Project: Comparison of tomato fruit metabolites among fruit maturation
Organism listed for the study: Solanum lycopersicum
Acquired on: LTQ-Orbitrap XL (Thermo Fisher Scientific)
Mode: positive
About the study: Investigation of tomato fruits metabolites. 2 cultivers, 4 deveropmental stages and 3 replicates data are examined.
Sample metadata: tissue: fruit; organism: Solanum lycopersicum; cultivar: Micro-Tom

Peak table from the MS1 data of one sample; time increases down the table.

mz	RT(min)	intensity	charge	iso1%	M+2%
579.115	1.12	4.1e4	-	-	-
396.072	1.12	3.8e4	-	-	-
176.055	1.14	2.4e5	-	-	-
302.039	1.14	1.4e5	2	27	-
603.072	1.14	8.5e4	-	-	-
751.135	1.14	7.6e4	-	-	-
398.053	1.14	6.4e4	-	-	-
588.062	1.14	4.3e4	-	-	-
619.044	1.16	2.1e5	1	24	-
555.026	1.16	9.4e4	-	-	-
315.048	1.16	8.1e4	-	-	-
417.062	1.16	6.7e4	-	-	-
426.009	1.16	5.9e4	-	-	-
287.052	1.16	5.3e4	-	-	-
309.004	1.16	3.8e4	-	-	-
226.011	1.18	8.8e4	-	-	-
607.080	1.18	8.1e4	-	-	-
362.999	1.18	7.6e4	-	-	-
517.070	1.18	6.7e4	-	-	-
296.058	1.18	5.8e4	-	-	-
342.070	1.18	4.8e4	-	-	-
369.011	1.18	4.5e4	-	-	-
351.014	1.18	4.1e4	-	-	-
175.060	1.20	6.9e4	-	-	-
1118.723	1.20	4.6e4	1	74	-
189.076	1.20	4.2e4	-	-	-
569.043	1.20	3.8e4	-	-	-
236.184	1.23	2.5e5	-	-	-
810.415	1.23	2.4e5	2	83	-
397.056	1.23	1.3e5	-	-	-
294.042	1.23	9.7e4	-	-	-
141.959	1.23	7.6e4	-	-	-
322.113	1.23	6.6e4	-	-	-
428.037	1.23	5.5e4	-	-	-
182.985	1.23	4.9e4	-	-	-
411.045	1.23	3.8e4	-	-	-
662.214	1.25	2.5e5	1	21	-
194.066	1.25	1.7e5	-	-	-
287.980	1.25	1.7e5	-	-	-
393.024	1.25	1.4e5	-	-	-
